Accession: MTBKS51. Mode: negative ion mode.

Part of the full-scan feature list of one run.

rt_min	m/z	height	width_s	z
3.39	1009.179	1.9e2	2	1
3.39	1137.086	7.1e1	4	-
3.40	492.779	3.4e3	2	-
3.40	572.062	5.9e2	3	1
3.40	1489.197	1.9e2	2	-
3.40	642.993	1.1e2	5	-
3.41	940.162	1.3e3	2	1
3.41	993.075	4.4e2	4	1
3.41	860.205	2.7e2	2	1
3.41	1486.195	2.0e2	3	1
3.41	1441.148	1.5e2	2	1
3.41	964.129	1.3e2	3	-
3.41	962.143	1.2e2	3	-
3.41	248.848	8.6e1	4	-
3.41	978.114	7.5e1	3	-
3.41	1091.060	7.4e1	3	-
3.42	448.047	2.9e3	4	-
3.42	447.554	1.5e3	3	-
3.42	447.691	1.3e3	2	-
3.42	447.372	9.9e2	2	-
3.42	388.074	6.5e2	3	1
3.42	815.156	4.3e2	3	1
3.42	450.054	4.2e2	4	-
3.42	895.114	3.7e2	3	1
3.42	479.046	3.5e2	4	1
3.42	527.017	2.2e2	3	1
3.42	1444.140	1.4e2	2	1
3.42	259.013	9.2e1	5	-
3.42	1092.035	7.0e1	3	-
3.42	948.027	3.1e2	3	1
3.42	463.053	1.9e2	5	-
3.42	919.081	1.1e2	4	-
3.42	448.392	8.1e1	3	-
3.42	445.038	7.9e1	4	-
3.42	951.044	7.4e1	3	-
3.43	545.977	1.8e2	5	-
3.44	451.055	2.8e2	6	-
3.44	417.104	1.0e2	3	-
3.44	537.198	8.4e1	3	1
3.45	223.061	4.2e2	3	-
